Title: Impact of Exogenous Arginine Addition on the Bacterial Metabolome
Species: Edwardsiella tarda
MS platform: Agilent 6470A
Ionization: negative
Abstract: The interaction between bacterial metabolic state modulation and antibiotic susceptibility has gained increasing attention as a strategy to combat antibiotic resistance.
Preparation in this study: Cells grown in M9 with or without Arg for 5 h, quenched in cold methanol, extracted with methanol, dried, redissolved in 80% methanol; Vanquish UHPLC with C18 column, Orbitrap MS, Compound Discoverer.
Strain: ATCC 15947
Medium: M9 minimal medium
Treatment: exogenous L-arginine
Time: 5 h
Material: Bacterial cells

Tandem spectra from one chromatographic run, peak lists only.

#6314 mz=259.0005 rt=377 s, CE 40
(68.994,17%)
(92.995,15%)
(102.948,16%)
(111.005,9%)
(116.994,5%)
(118.993,8%)
(132.989,5%)
(140.995,11%)
(142.991,16%)
(146.938,13%)
(152.995,5%)
(154.992,17%)
(168.991,6%)
(171.006,5%)
(174.998,9%)
(178.992,9%)
(182.986,5%)
(188.997,17%)
(190.927,7%)
(190.992,46%)
(192.989,100%)
(195.004,4%)
(198.999,14%)
(210.999,18%)
(218.986,41%)
(219.007,10%)
(230.984,18%)
(238.993,69%)

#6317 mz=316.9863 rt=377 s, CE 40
(112.984,100%)
(116.994,5%)
(132.990,4%)
(152.996,6%)
(180.972,9%)
(190.992,5%)
(228.988,12%)
(256.982,18%)
(266.985,8%)
(268.983,5%)
(276.988,16%)
(296.997,14%)
(316.987,34%)

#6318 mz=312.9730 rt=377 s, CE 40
(92.994,20%)
(108.989,6%)
(116.995,10%)
(118.991,10%)
(128.995,10%)
(140.995,18%)
(161.001,6%)
(176.996,8%)
(178.991,33%)
(185.002,11%)
(188.996,8%)
(197.002,8%)
(202.992,10%)
(204.990,9%)
(205.009,6%)
(206.986,14%)
(209.002,8%)
(212.996,8%)
(214.992,7%)
(216.988,32%)
(220.087,5%)
(222.999,8%)
(224.996,12%)
(226.993,10%)
(228.987,12%)
(229.010,7%)
(233.003,14%)
(242.984,20%)
(244.981,37%)
(246.999,8%)
(248.994,6%)
(252.988,100%)
(264.988,30%)
(268.982,46%)
(272.999,94%)
(292.985,80%)

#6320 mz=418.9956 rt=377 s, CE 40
(92.994,23%)
(116.995,25%)
(178.992,27%)
(214.992,62%)
(216.989,37%)
(226.992,18%)
(228.988,70%)
(234.999,82%)
(240.990,21%)
(242.986,16%)
(244.984,23%)
(248.996,27%)
(250.992,21%)
(252.989,23%)
(255.006,100%)
(262.993,19%)
(264.989,31%)
(266.985,90%)
(270.922,29%)
(270.999,26%)
(275.013,68%)
(290.983,36%)
(292.985,21%)
(294.981,82%)
(295.017,53%)
(298.994,26%)
(302.987,31%)
(314.988,65%)
(315.025,24%)
(318.984,24%)
(330.983,23%)
(334.989,32%)
(338.991,41%)
(358.987,44%)
(378.991,49%)
(398.987,41%)

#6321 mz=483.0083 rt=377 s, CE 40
(78.958,14%)
(92.995,17%)
(108.990,11%)
(112.984,12%)
(152.995,11%)
(190.993,14%)
(202.993,15%)
(216.989,15%)
(222.997,14%)
(238.993,34%)
(240.989,49%)
(252.990,39%)
(258.999,57%)
(261.951,11%)
(266.988,21%)
(268.984,21%)
(272.996,25%)
(279.005,64%)
(285.208,60%)
(286.210,13%)
(288.990,13%)
(290.985,100%)
(293.003,18%)
(299.012,50%)
(314.989,12%)
(318.978,81%)
(319.020,20%)
(338.984,61%)
(339.025,23%)
(358.994,43%)
(376.986,15%)
(379.001,37%)
(402.987,14%)
(422.992,16%)
(442.997,21%)
(463.025,20%)

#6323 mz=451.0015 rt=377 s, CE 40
(68.994,20%)
(92.994,22%)
(178.992,18%)
(190.992,25%)
(202.994,17%)
(216.989,18%)
(219.925,57%)
(226.992,57%)
(228.989,31%)
(238.994,20%)
(240.988,69%)
(246.998,88%)
(259.000,18%)
(260.996,23%)
(264.989,28%)
(265.179,17%)
(267.007,83%)
(278.984,70%)
(284.973,18%)
(287.011,72%)
(290.988,24%)
(298.994,25%)
(302.986,18%)
(306.982,100%)
(307.017,58%)
(314.987,31%)
(326.985,66%)
(327.027,45%)
(346.990,48%)
(367.002,22%)
(370.981,24%)
(390.987,30%)
(410.998,30%)
(418.960,23%)
(430.997,33%)
(451.001,77%)

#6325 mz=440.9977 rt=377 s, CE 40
(112.984,14%)
(146.960,10%)
(152.995,9%)
(174.956,10%)
(202.992,12%)
(216.989,12%)
(219.786,44%)
(224.996,10%)
(228.989,22%)
(233.003,10%)
(236.996,11%)
(237.110,67%)
(240.988,21%)
(252.989,10%)
(257.005,12%)
(264.989,32%)
(266.985,73%)
(268.982,13%)
(292.985,20%)
(300.993,12%)
(302.989,11%)
(304.914,12%)
(305.099,20%)
(312.992,18%)
(314.988,20%)
(316.982,100%)
(332.997,12%)
(336.988,42%)
(340.989,25%)
(352.984,20%)
(356.995,22%)
(360.994,22%)
(380.984,25%)
(400.987,37%)
(420.993,41%)
(440.996,80%)

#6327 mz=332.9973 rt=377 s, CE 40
(78.958,9%)
(92.995,13%)
(108.990,9%)
(116.995,20%)
(132.989,11%)
(140.995,16%)
(166.992,12%)
(176.996,14%)
(178.992,38%)
(188.996,14%)
(194.987,11%)
(197.002,16%)
(204.989,12%)
(206.986,22%)
(209.002,14%)
(214.993,16%)
(216.989,52%)
(224.996,14%)
(226.993,19%)
(228.987,30%)
(229.010,14%)
(231.006,11%)
(233.003,13%)
(244.981,43%)
(247.000,11%)
(248.993,24%)
(252.988,69%)
(256.985,9%)
(264.988,62%)
(266.984,36%)
(273.000,58%)
(284.996,12%)
(292.986,59%)
(304.984,9%)
(312.995,60%)
(332.997,100%)

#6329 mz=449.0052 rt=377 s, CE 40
(92.994,19%)
(116.995,19%)
(128.995,21%)
(140.995,19%)
(202.992,24%)
(210.999,18%)
(214.992,24%)
(224.996,19%)
(228.989,40%)
(234.999,21%)
(240.988,62%)
(245.004,18%)
(252.987,21%)
(256.982,48%)
(260.996,33%)
(264.988,100%)
(266.987,27%)
(272.998,18%)
(276.991,26%)
(278.988,30%)
(281.005,20%)
(284.998,74%)
(298.993,20%)
(300.991,35%)
(302.986,29%)
(305.001,53%)
(320.990,19%)
(325.002,35%)
(328.988,18%)
(340.982,26%)
(345.015,20%)
(348.994,35%)
(368.990,45%)
(388.995,42%)
(408.989,31%)
(429.000,47%)

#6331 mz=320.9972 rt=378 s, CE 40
(68.995,10%)
(92.995,21%)
(116.927,46%)
(116.995,22%)
(144.990,10%)
(154.992,8%)
(164.996,17%)
(166.992,21%)
(170.986,14%)
(182.986,8%)
(185.002,11%)
(186.998,8%)
(190.992,8%)
(192.989,7%)
(194.987,17%)
(197.003,7%)
(202.993,7%)
(204.989,23%)
(212.996,18%)
(214.992,22%)
(216.989,72%)
(221.003,8%)
(232.981,27%)
(233.004,11%)
(236.994,34%)
(240.988,93%)
(252.988,66%)
(254.985,42%)
(257.002,8%)
(260.999,62%)
(264.076,9%)
(272.997,24%)
(280.984,51%)
(281.005,38%)
(300.987,81%)
(320.996,100%)

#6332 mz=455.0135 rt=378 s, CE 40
(68.994,5%)
(86.986,5%)
(92.994,5%)
(112.985,7%)
(116.995,5%)
(152.996,5%)
(166.993,5%)
(190.993,5%)
(202.992,7%)
(204.989,5%)
(214.993,6%)
(216.989,4%)
(218.986,4%)
(222.998,6%)
(234.999,8%)
(238.992,7%)
(240.989,26%)
(247.000,8%)
(252.989,5%)
(266.988,6%)
(268.984,7%)
(286.995,7%)
(288.990,5%)
(290.986,100%)
(291.021,5%)
(302.985,6%)
(304.987,4%)
(310.992,54%)
(326.988,13%)
(331.000,36%)
(351.008,20%)
(354.988,11%)
(374.990,13%)
(394.997,13%)
(414.992,16%)
(435.003,16%)

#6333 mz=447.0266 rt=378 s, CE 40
(92.994,8%)
(116.994,9%)
(140.995,9%)
(146.960,44%)
(174.955,100%)
(178.992,9%)
(190.992,10%)
(197.003,12%)
(202.992,11%)
(205.008,11%)
(214.992,28%)
(219.001,37%)
(234.998,31%)
(242.944,36%)
(242.987,19%)
(250.993,11%)
(252.988,18%)
(255.005,18%)
(256.984,12%)
(262.992,41%)
(278.987,15%)
(283.001,51%)
(290.987,20%)
(298.992,24%)
(300.991,12%)
(303.005,26%)
(303.041,9%)
(318.981,14%)
(323.011,18%)
(338.988,18%)
(343.015,20%)
(346.981,10%)
(366.991,17%)
(386.991,18%)
(406.995,23%)
(427.007,28%)

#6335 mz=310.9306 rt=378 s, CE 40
(68.995,5%)
(92.995,7%)
(118.965,8%)
(140.995,5%)
(143.107,6%)
(146.960,59%)
(154.992,4%)
(164.995,5%)
(174.955,100%)
(178.991,11%)
(183.008,5%)
(194.987,5%)
(202.992,19%)
(204.990,12%)
(214.993,7%)
(216.990,10%)
(223.000,15%)
(226.994,5%)
(230.987,11%)
(240.988,21%)
(242.943,7%)
(242.987,7%)
(243.008,4%)
(244.982,8%)
(250.993,32%)
(262.991,8%)
(264.159,4%)
(266.987,5%)
(270.979,6%)
(271.005,22%)
(290.983,69%)

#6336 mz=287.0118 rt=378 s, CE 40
(116.995,7%)
(140.994,7%)
(154.992,5%)
(170.987,7%)
(178.992,16%)
(190.992,6%)
(198.999,7%)
(206.987,14%)
(216.989,29%)
(218.944,6%)
(218.985,8%)
(220.983,5%)
(226.993,27%)
(238.992,5%)
(247.000,26%)
(266.985,100%)

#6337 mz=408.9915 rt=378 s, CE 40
(68.994,12%)
(78.958,17%)
(92.994,12%)
(143.106,39%)
(144.110,19%)
(197.001,15%)
(214.992,15%)
(216.988,17%)
(217.009,10%)
(218.148,49%)
(221.003,10%)
(228.988,13%)
(245.002,17%)
(252.987,34%)
(254.984,14%)
(264.985,10%)
(265.010,19%)
(272.995,10%)
(280.981,31%)
(288.991,20%)
(290.988,15%)
(292.985,15%)
(300.987,23%)
(302.986,26%)
(304.982,100%)
(308.982,18%)
(320.995,17%)
(324.987,46%)
(328.981,40%)
(340.154,15%)
(340.990,17%)
(341.156,16%)
(348.988,26%)
(368.983,38%)
(388.983,37%)
(408.991,87%)

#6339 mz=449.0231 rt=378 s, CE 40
(68.995,17%)
(92.995,23%)
(128.996,20%)
(140.995,17%)
(170.987,17%)
(178.992,24%)
(190.992,19%)
(206.986,16%)
(214.993,19%)
(220.903,48%)
(226.992,17%)
(228.989,34%)
(240.988,46%)
(245.003,16%)
(252.989,32%)
(256.984,31%)
(260.996,22%)
(264.988,100%)
(266.987,16%)
(276.991,28%)
(278.985,22%)
(284.997,68%)
(292.985,18%)
(300.990,31%)
(302.987,33%)
(305.002,67%)
(325.004,41%)
(328.982,18%)
(340.986,27%)
(344.975,15%)
(348.990,18%)
(364.993,18%)
(368.985,29%)
(388.993,33%)
(408.998,35%)
(428.994,44%)

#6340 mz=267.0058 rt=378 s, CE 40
(68.994,7%)
(81.070,12%)
(92.994,7%)
(100.932,9%)
(113.020,10%)
(115.919,32%)
(116.994,27%)
(128.994,9%)
(130.943,22%)
(140.995,27%)
(153.053,9%)
(154.991,6%)
(156.989,5%)
(159.004,6%)
(176.995,10%)
(178.992,69%)
(180.989,5%)
(182.986,4%)
(190.992,15%)
(197.000,7%)
(198.999,31%)
(199.095,5%)
(199.133,35%)
(202.993,4%)
(206.987,56%)
(207.006,9%)
(216.989,93%)
(218.986,19%)
(219.006,5%)
(220.901,5%)
(221.116,13%)
(223.076,5%)
(226.993,100%)
(227.013,5%)
(238.991,7%)
(247.000,97%)

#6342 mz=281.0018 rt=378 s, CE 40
(92.994,5%)
(96.959,13%)
(116.994,21%)
(128.995,6%)
(144.990,10%)
(154.991,4%)
(164.995,9%)
(166.992,17%)
(170.986,4%)
(173.000,5%)
(180.989,5%)
(182.987,5%)
(190.993,9%)
(194.987,15%)
(200.996,10%)
(204.989,22%)
(212.995,7%)
(214.992,7%)
(216.989,9%)
(221.003,13%)
(232.983,26%)
(235.131,5%)
(237.092,5%)
(240.988,100%)
(252.987,6%)
(260.976,21%)
(260.995,46%)
(281.003,55%)

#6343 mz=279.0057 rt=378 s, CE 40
(68.994,8%)
(92.995,16%)
(96.959,30%)
(112.984,7%)
(116.994,22%)
(130.992,12%)
(140.995,14%)
(142.991,13%)
(152.994,9%)
(162.998,4%)
(164.994,4%)
(166.992,8%)
(180.989,21%)
(182.986,7%)
(188.995,5%)
(190.992,60%)
(192.989,45%)
(194.987,4%)
(198.999,5%)
(202.993,9%)
(207.081,17%)
(210.999,34%)
(214.993,6%)
(218.987,64%)
(228.988,13%)
(230.986,15%)
(231.008,25%)
(235.075,16%)
(238.993,100%)
(239.019,5%)
(250.992,7%)
(259.002,74%)

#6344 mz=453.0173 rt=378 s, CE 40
(92.994,6%)
(112.984,100%)
(152.995,5%)
(170.987,4%)
(180.972,16%)
(190.993,4%)
(209.079,12%)
(216.989,6%)
(218.985,4%)
(219.827,5%)
(219.854,10%)
(228.989,4%)
(236.995,5%)
(238.993,5%)
(240.989,15%)
(248.960,39%)
(252.988,5%)
(260.995,6%)
(268.986,8%)
(276.991,7%)
(278.986,6%)
(285.208,6%)
(288.993,8%)
(304.983,4%)
(306.979,6%)
(308.996,7%)
(312.995,5%)
(316.947,5%)
(324.989,6%)
(329.006,5%)
(352.987,9%)
(364.986,6%)
(372.991,7%)
(392.989,8%)
(412.994,12%)
(433.001,10%)

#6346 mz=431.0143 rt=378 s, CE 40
(78.958,37%)
(92.995,20%)
(125.096,100%)
(152.995,18%)
(178.993,18%)
(187.097,85%)
(190.992,27%)
(202.992,33%)
(214.992,29%)
(216.990,24%)
(218.987,31%)
(222.999,30%)
(226.993,35%)
(228.990,21%)
(238.993,31%)
(240.988,43%)
(243.005,28%)
(246.998,55%)
(256.985,25%)
(264.991,35%)
(266.987,29%)
(267.009,28%)
(274.994,28%)
(278.986,34%)
(287.011,37%)
(302.985,57%)
(306.976,50%)
(307.016,27%)
(314.987,32%)
(326.988,35%)
(330.984,35%)
(342.983,27%)
(350.983,45%)
(370.993,52%)
(390.985,71%)
(410.994,55%)

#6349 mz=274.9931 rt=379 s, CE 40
(68.994,5%)
(92.994,19%)
(138.909,10%)
(140.995,10%)
(156.920,9%)
(178.992,13%)
(190.992,5%)
(194.987,5%)
(204.989,5%)
(206.897,25%)
(206.987,16%)
(214.992,24%)
(218.224,7%)
(226.992,16%)
(234.980,10%)
(235.003,15%)
(246.999,4%)
(254.984,100%)
(274.991,59%)

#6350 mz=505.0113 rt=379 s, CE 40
(86.985,12%)
(152.994,16%)
(164.926,17%)
(166.991,12%)
(186.096,12%)
(210.913,13%)
(233.000,21%)
(234.999,12%)
(240.990,20%)
(246.999,12%)
(252.988,23%)
(257.004,13%)
(264.990,30%)
(267.231,14%)
(272.993,19%)
(276.990,12%)
(283.999,11%)
(288.988,20%)
(290.985,51%)
(292.986,17%)
(310.995,12%)
(312.993,13%)
(316.983,12%)
(338.992,11%)
(340.980,100%)
(356.994,14%)
(360.990,45%)
(380.996,38%)
(384.992,14%)
(424.990,21%)
(445.002,13%)
(458.957,17%)
(464.988,19%)
(476.010,13%)
(484.999,18%)
(505.015,67%)

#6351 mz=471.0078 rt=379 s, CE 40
(92.995,22%)
(112.985,25%)
(115.919,26%)
(130.943,31%)
(140.995,14%)
(170.986,15%)
(178.992,18%)
(198.931,19%)
(204.989,17%)
(214.993,15%)
(224.836,15%)
(226.992,17%)
(228.988,16%)
(235.000,15%)
(238.992,21%)
(240.989,28%)
(264.989,18%)
(266.987,19%)
(274.994,18%)
(276.988,19%)
(278.985,33%)
(283.000,25%)
(286.993,14%)
(290.988,15%)
(306.982,31%)
(314.987,22%)
(322.992,14%)
(326.985,20%)
(342.984,24%)
(346.993,19%)
(350.995,14%)
(366.990,16%)
(370.986,20%)
(410.993,33%)
(451.002,34%)
(471.004,100%)

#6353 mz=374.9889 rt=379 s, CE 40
(68.994,27%)
(92.994,23%)
(102.955,22%)
(112.984,22%)
(130.991,10%)
(144.991,38%)
(146.987,9%)
(154.992,10%)
(158.986,10%)
(178.993,10%)
(180.989,9%)
(190.993,9%)
(202.992,11%)
(204.989,15%)
(216.989,9%)
(218.883,16%)
(218.986,12%)
(226.990,12%)
(228.987,13%)
(238.993,11%)
(240.989,26%)
(250.993,9%)
(264.989,14%)
(266.984,18%)
(268.983,21%)
(274.994,17%)
(286.992,13%)
(290.988,9%)
(294.986,10%)
(295.000,10%)
(306.977,19%)
(314.983,57%)
(326.989,9%)
(334.988,35%)
(354.990,40%)
(374.987,100%)

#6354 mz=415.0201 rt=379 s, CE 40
(92.995,34%)
(170.987,24%)
(178.992,23%)
(190.992,29%)
(191.011,20%)
(202.993,54%)
(214.993,24%)
(216.989,22%)
(218.987,24%)
(222.999,69%)
(226.993,24%)
(228.989,22%)
(230.987,39%)
(238.993,37%)
(240.988,92%)
(243.006,24%)
(250.992,93%)
(259.000,26%)
(264.990,29%)
(266.987,39%)
(268.982,51%)
(270.999,100%)
(276.991,27%)
(278.987,32%)
(286.994,35%)
(288.991,33%)
(290.986,59%)
(291.012,26%)
(306.976,66%)
(311.012,32%)
(314.985,81%)
(326.988,39%)
(334.989,73%)
(354.980,89%)
(374.989,83%)
(395.002,83%)

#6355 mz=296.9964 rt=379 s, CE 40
(68.995,28%)
(78.958,4%)
(92.927,3%)
(92.994,5%)
(94.993,5%)
(103.919,3%)
(104.994,5%)
(112.984,27%)
(116.994,10%)
(132.990,13%)
(140.995,10%)
(152.995,8%)
(162.998,5%)
(178.992,8%)
(180.990,4%)
(182.986,4%)
(188.996,6%)
(190.992,16%)
(204.989,4%)
(206.987,3%)
(209.002,9%)
(210.999,4%)
(216.991,4%)
(219.170,9%)
(226.994,7%)
(228.988,48%)
(232.983,3%)
(236.996,8%)
(240.989,5%)
(248.999,15%)
(256.982,71%)
(268.983,8%)
(276.989,63%)
(296.996,100%)

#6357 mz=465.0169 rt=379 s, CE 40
(78.958,19%)
(108.989,15%)
(146.922,16%)
(178.992,16%)
(214.992,28%)
(216.989,16%)
(221.003,19%)
(228.990,18%)
(235.000,15%)
(240.987,16%)
(241.010,21%)
(250.993,19%)
(252.989,100%)
(261.015,23%)
(264.990,18%)
(266.987,16%)
(267.234,37%)
(272.995,44%)
(280.985,74%)
(281.022,23%)
(288.990,27%)
(290.988,25%)
(295.265,27%)
(296.268,96%)
(297.272,20%)
(300.990,88%)
(320.997,65%)
(321.035,15%)
(341.003,58%)
(361.008,35%)
(364.986,21%)
(376.987,15%)
(384.988,24%)
(404.995,18%)
(424.998,24%)
(445.000,40%)

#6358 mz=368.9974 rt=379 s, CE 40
(92.995,13%)
(104.995,8%)
(154.992,10%)
(164.927,13%)
(164.995,9%)
(166.993,9%)
(170.987,8%)
(178.992,26%)
(185.002,14%)
(192.989,8%)
(202.993,10%)
(205.008,17%)
(212.997,8%)
(214.993,11%)
(216.989,53%)
(220.020,17%)
(225.015,15%)
(233.005,8%)
(236.995,8%)
(238.994,10%)
(240.988,26%)
(244.983,45%)
(245.021,11%)
(248.995,8%)
(252.988,28%)
(264.990,62%)
(268.980,21%)
(278.988,14%)
(280.981,22%)
(284.997,33%)
(288.986,40%)
(300.987,19%)
(302.989,10%)
(308.994,27%)
(328.980,100%)
(348.987,62%)

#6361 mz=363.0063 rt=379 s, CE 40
(68.994,7%)
(116.994,7%)
(140.994,8%)
(158.977,17%)
(166.991,8%)
(170.985,7%)
(178.990,12%)
(190.992,15%)
(206.985,9%)
(210.997,8%)
(214.993,16%)
(216.988,10%)
(218.966,21%)
(218.987,8%)
(226.991,12%)
(228.989,24%)
(234.997,11%)
(238.992,17%)
(242.986,10%)
(246.996,8%)
(252.988,17%)
(254.985,8%)
(256.983,30%)
(258.998,10%)
(262.992,22%)
(266.984,17%)
(272.993,10%)
(274.990,13%)
(276.988,8%)
(278.984,11%)
(283.001,24%)
(294.980,11%)
(302.984,100%)
(314.982,13%)
(322.992,73%)
(342.990,51%)

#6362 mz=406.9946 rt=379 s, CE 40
(68.995,17%)
(78.958,10%)
(92.995,25%)
(112.984,12%)
(116.995,14%)
(130.991,12%)
(152.994,21%)
(170.987,15%)
(190.993,12%)
(202.993,13%)
(214.993,13%)
(216.989,21%)
(218.950,12%)
(228.991,11%)
(235.000,10%)
(238.992,11%)
(240.990,13%)
(250.994,12%)
(252.988,26%)
(254.987,15%)
(258.999,13%)
(262.992,11%)
(278.988,14%)
(280.982,11%)
(290.984,20%)
(300.991,13%)
(302.984,23%)
(306.987,13%)
(307.000,14%)
(318.978,27%)
(326.983,41%)
(338.988,14%)
(346.985,31%)
(366.980,42%)
(386.994,32%)
(406.998,100%)

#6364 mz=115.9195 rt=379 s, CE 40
(99.925,51%)
(115.920,100%)

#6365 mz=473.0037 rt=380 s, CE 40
(92.995,12%)
(112.984,8%)
(178.992,8%)
(200.881,12%)
(202.993,9%)
(204.989,10%)
(214.993,10%)
(222.999,8%)
(240.989,24%)
(242.986,7%)
(245.003,10%)
(260.996,15%)
(264.988,7%)
(276.987,13%)
(278.987,24%)
(280.982,7%)
(289.010,9%)
(290.988,8%)
(298.992,12%)
(314.926,7%)
(315.663,7%)
(324.988,13%)
(328.982,100%)
(344.995,8%)
(348.987,42%)
(350.683,7%)
(352.984,8%)
(364.990,8%)
(368.996,27%)
(372.988,10%)
(389.001,11%)
(392.986,18%)
(412.987,21%)
(432.991,15%)
(452.999,26%)
(472.999,57%)

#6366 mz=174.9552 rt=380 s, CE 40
(116.927,5%)
(118.965,34%)
(146.960,100%)
(154.992,5%)
(160.976,5%)
(174.955,13%)

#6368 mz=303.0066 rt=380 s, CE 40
(68.994,11%)
(92.994,17%)
(112.984,7%)
(116.995,12%)
(128.995,6%)
(140.994,5%)
(146.987,5%)
(154.992,14%)
(164.996,5%)
(166.923,4%)
(166.992,18%)
(170.986,5%)
(176.995,6%)
(178.992,18%)
(186.998,5%)
(194.987,9%)
(195.006,6%)
(198.998,13%)
(202.993,10%)
(204.989,6%)
(206.987,6%)
(214.992,29%)
(216.989,76%)
(219.006,9%)
(222.981,5%)
(223.000,14%)
(235.000,18%)
(236.995,7%)
(242.983,23%)
(243.014,8%)
(252.989,5%)
(254.984,31%)
(262.991,34%)
(274.977,7%)
(282.977,100%)
(284.971,9%)

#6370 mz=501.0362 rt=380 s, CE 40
(68.995,17%)
(92.994,15%)
(108.989,9%)
(116.928,10%)
(166.992,10%)
(192.989,9%)
(214.994,9%)
(224.996,9%)
(226.992,11%)
(228.988,12%)
(240.989,25%)
(246.999,25%)
(252.990,16%)
(264.991,23%)
(272.993,10%)
(276.988,84%)
(288.990,12%)
(290.984,48%)
(296.996,100%)
(302.989,9%)
(310.991,12%)
(314.988,11%)
(317.002,55%)
(324.989,12%)
(328.983,16%)
(337.008,63%)
(352.989,9%)
(356.976,23%)
(357.016,36%)
(376.982,20%)
(377.028,10%)
(396.990,19%)
(400.989,11%)
(420.990,17%)
(440.998,16%)
(481.002,10%)

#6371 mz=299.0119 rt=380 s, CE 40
(79.956,76%)
(82.960,4%)
(92.994,9%)
(98.955,29%)
(108.990,4%)
(116.994,16%)
(150.988,8%)
(152.995,6%)
(154.991,4%)
(166.992,9%)
(182.987,6%)
(190.992,20%)
(194.987,5%)
(199.133,12%)
(202.992,8%)
(204.989,12%)
(210.999,12%)
(214.993,8%)
(218.987,21%)
(221.116,6%)
(222.999,4%)
(228.989,9%)
(230.987,5%)
(231.009,8%)
(232.984,16%)
(235.000,4%)
(238.993,34%)
(248.995,7%)
(250.993,12%)
(254.987,14%)
(259.001,26%)
(266.965,7%)
(267.121,6%)
(278.983,100%)
(279.990,5%)
(282.995,20%)

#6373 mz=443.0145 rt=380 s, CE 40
(68.994,32%)
(92.995,33%)
(94.994,29%)
(102.955,100%)
(112.984,36%)
(116.994,34%)
(128.995,32%)
(164.995,26%)
(202.994,33%)
(206.986,30%)
(216.989,26%)
(224.843,31%)
(228.989,26%)
(238.932,41%)
(238.992,29%)
(240.988,40%)
(250.994,52%)
(252.988,28%)
(258.999,44%)
(268.985,43%)
(274.992,34%)
(288.989,38%)
(290.986,58%)
(295.000,30%)
(298.997,27%)
(302.989,31%)
(314.983,84%)
(318.980,31%)
(336.994,33%)
(338.985,35%)
(342.985,71%)
(354.988,32%)
(362.992,68%)
(382.988,75%)
(402.981,75%)
(422.994,96%)

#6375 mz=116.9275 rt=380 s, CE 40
(99.925,18%)
(100.925,2%)
(116.928,100%)

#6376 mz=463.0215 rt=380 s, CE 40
(135.044,8%)
(290.983,6%)
(295.264,100%)
(318.982,4%)
(443.009,4%)
